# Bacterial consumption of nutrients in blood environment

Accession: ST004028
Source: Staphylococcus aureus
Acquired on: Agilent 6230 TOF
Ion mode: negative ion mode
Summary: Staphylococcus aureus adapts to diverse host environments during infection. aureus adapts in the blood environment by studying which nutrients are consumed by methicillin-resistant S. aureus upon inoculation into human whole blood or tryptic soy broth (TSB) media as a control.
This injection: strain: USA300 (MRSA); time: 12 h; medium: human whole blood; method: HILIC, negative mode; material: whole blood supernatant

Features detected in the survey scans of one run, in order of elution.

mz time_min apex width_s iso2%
301.066 7.04 8.4e3 73 -
673.863 7.04 8.2e3 64 -
1020.778 7.04 7.9e3 42 -
1088.765 7.04 6.6e3 50 -
1109.762 7.04 5.8e3 33 -
596.880 7.06 7.4e3 35 -
211.081 7.08 6.2e3 56 -
1164.743 7.09 8.4e3 47 -
622.876 7.11 6.3e3 5 -
301.060 7.13 1.0e4 7 -
850.817 7.14 1.1e4 107 -
1021.612 7.14 9.5e3 11 -
132.866 7.14 9.5e3 39 -
220.934 7.14 7.4e3 25 -
676.308 7.14 7.3e3 17 -
1022.766 7.14 6.1e3 5 -
774.835 7.16 1.2e4 43 -
706.848 7.16 1.1e4 40 -
606.871 7.16 7.8e3 56 -
744.296 7.16 7.0e3 12 -
674.859 7.16 6.9e3 56 -
402.909 7.16 6.0e3 34 -
302.998 7.18 1.6e4 27 -
540.329 7.18 1.5e4 14 -
608.317 7.18 9.5e3 17 -
1022.470 7.18 6.9e3 11 -
170.945 7.18 6.8e3 10 -
1038.019 7.18 6.3e3 21 -
952.791 7.19 8.0e3 45 -
182.985 7.19 6.4e3 67 -
782.829 7.21 1.3e4 114 -
605.878 7.21 9.6e3 69 -
136.984 7.21 9.0e3 25 -
893.799 7.21 6.2e3 45 -
748.829 7.23 1.0e4 44 -
134.864 7.23 1.0e4 41 -
134.046 7.23 9.7e3 10 -
248.038 7.24 1.4e4 13 -
140.985 7.24 6.3e3 59 -
594.844 7.26 8.2e3 54 -
469.905 7.26 6.3e3 43 -
638.859 7.29 9.3e3 40 -
816.816 7.31 8.9e3 42 -
825.811 7.31 6.9e3 48 -
960.781 7.33 1.6e4 43 -
1028.769 7.33 1.2e4 46 -
1112.731 7.33 9.8e3 36 -
884.803 7.33 8.2e3 43 -
757.824 7.33 7.3e3 49 -
334.923 7.33 5.9e3 33 -
1096.756 7.34 9.8e3 45 -
1022.734 7.34 6.8e3 7 -
469.902 7.34 6.3e3 34 -
1130.742 7.36 6.8e3 44 -
926.779 7.37 7.3e3 43 -
1138.739 7.37 6.8e3 45 -
1104.740 7.39 7.1e3 42 -
1062.758 7.41 6.9e3 36 -
622.853 7.41 6.8e3 18 -
104.953 7.41 6.5e3 168 -
858.794 7.42 1.1e4 29 -
866.791 7.42 9.9e3 50 -
994.769 7.42 7.5e3 45 -
1002.764 7.42 7.3e3 49 -
826.814 7.42 6.5e3 33 -
977.759 7.42 6.0e3 33 -
824.806 7.44 2.7e4 46 -
892.794 7.44 2.0e4 45 -
470.896 7.44 6.6e3 52 -
1180.723 7.46 8.4e3 37 -
934.778 7.46 8.3e3 46 -
362.941 7.46 6.9e3 51 -
689.837 7.47 7.9e3 42 -
758.823 7.47 7.3e3 40 -
1010.740 7.47 6.9e3 31 -
1070.753 7.47 6.7e3 50 -
832.791 7.47 6.6e3 28 -
401.914 7.47 6.1e3 67 -
680.841 7.49 9.2e3 39 -
910.785 7.49 7.1e3 7 -
909.771 7.49 6.0e3 38 -
1021.644 7.51 9.5e3 10 -
798.803 7.52 1.2e4 51 -
867.792 7.52 5.9e3 35 -
764.800 7.54 7.4e3 42 -
900.777 7.54 6.7e3 36 -
1052.733 7.54 6.4e3 26 -
237.085 7.54 6.0e3 61 -
1044.743 7.56 1.0e4 38 -
976.755 7.57 1.3e4 38 -
713.471 7.57 6.1e3 19 66
942.756 7.57 6.1e3 22 -
791.487 7.59 1.8e4 18 -
908.768 7.59 1.7e4 43 -
722.820 7.59 8.8e3 30 -
940.700 7.59 7.8e3 7 -
130.958 7.59 7.6e3 32 -
690.836 7.59 7.4e3 51 -
1120.708 7.59 6.7e3 167 -
1196.693 7.59 6.6e3 32 -
950.749 7.59 6.5e3 43 -
1060.714 7.62 8.7e3 126 -
1038.000 7.62 7.4e3 11 -
1018.740 7.62 6.1e3 33 -
772.792 7.64 2.9e4 129 -
992.728 7.64 1.2e4 122 -
706.815 7.64 9.4e3 5 -
654.834 7.64 7.1e3 29 -
1078.732 7.64 6.0e3 32 -
840.780 7.66 2.3e4 132 -
1128.698 7.66 8.7e3 120 -
858.758 7.71 8.0e3 55 -
706.809 7.81 9.5e3 96 -
197.954 7.81 6.5e3 14 -
1008.703 7.82 1.1e4 85 -
570.831 7.82 9.1e3 163 -
266.935 7.82 7.8e3 15 -
1021.609 7.84 1.0e4 20 -
586.808 7.84 7.0e3 72 -
796.745 7.86 6.3e3 41 -
736.754 7.87 1.7e4 54 -
940.708 7.87 1.7e4 46 -
638.821 7.87 1.0e4 83 -
906.711 7.87 6.0e3 51 -
432.855 7.89 2.4e4 61 -
890.731 7.89 8.3e3 66 -
958.713 7.91 7.8e3 64 -
972.671 7.91 6.9e3 33 -
364.869 7.92 1.5e4 55 -
1092.666 7.92 8.7e3 64 -
282.907 7.92 6.4e3 78 -
568.831 7.94 3.1e4 96 -
652.792 7.94 2.6e4 67 -
820.717 7.94 1.1e4 42 -
502.843 7.94 8.4e3 75 -
418.881 7.96 8.5e3 92 -
600.780 7.96 8.4e3 47 -
1110.674 7.96 6.2e3 105 -
956.690 7.97 1.0e4 48 -
434.855 7.97 7.6e3 67 -
1108.651 7.97 6.2e3 56 -
720.779 7.99 3.1e4 73 -
752.732 7.99 7.2e3 51 -
805.746 7.99 6.8e3 69 -
584.805 8.01 2.0e4 61 -
668.767 8.01 1.2e4 49 -
1021.629 8.01 9.9e3 8 -
654.800 8.01 9.3e3 34 -
738.769 8.01 8.0e3 11 -
448.830 8.01 7.9e3 45 -
754.763 8.01 7.4e3 37 -
778.744 8.01 6.9e3 91 -
1040.659 8.01 6.4e3 45 -
1094.688 8.01 6.0e3 92 -
1000.707 8.01 5.9e3 100 -
872.728 8.02 1.8e4 69 -
864.731 8.02 6.9e3 71 -
974.700 8.02 5.9e3 74 -
914.718 8.02 5.9e3 109 -
788.767 8.04 2.6e4 84 -
804.741 8.04 1.9e4 63 -
888.703 8.04 1.2e4 48 -
722.794 8.04 1.1e4 96 -
712.785 8.04 7.4e3 79 -
1042.677 8.04 7.1e3 24 -
1024.679 8.06 1.0e4 64 -
806.763 8.06 1.0e4 94 -
822.745 8.06 8.4e3 58 -
1066.674 8.06 5.8e3 51 -
516.817 8.07 1.4e4 53 -
1037.996 8.07 8.1e3 26 -
198.945 8.07 7.6e3 82 -
874.741 8.09 8.9e3 48 -
296.881 8.09 7.3e3 42 -
1010.716 8.09 7.1e3 109 -
350.893 8.11 9.1e3 76 -
1076.691 8.11 9.0e3 115 -
721.784 8.11 7.6e3 74 -
140.986 8.11 6.1e3 9 -
500.843 8.12 2.9e4 72 -
212.920 8.12 1.5e4 52 -
1160.654 8.12 7.2e3 66 -
366.867 8.12 5.8e3 56 -
789.771 8.14 8.0e3 84 -
670.797 8.16 8.0e3 70 -
637.824 8.16 6.7e3 130 -
925.744 8.16 6.1e3 116 -
780.772 8.17 7.8e3 77 -
1176.633 8.17 6.3e3 43 -
790.775 8.22 1.1e4 71 -
932.721 8.22 7.1e3 91 -
653.798 8.22 6.0e3 60 -
1026.701 8.24 7.6e3 92 -
1119.702 8.26 7.1e3 146 -
738.779 8.27 9.4e3 46 -
830.752 8.27 8.5e3 116 -
848.758 8.27 7.4e3 92 -
514.893 8.29 6.0e3 40 -
982.703 8.31 6.6e3 107 -
266.932 8.32 8.7e3 69 -
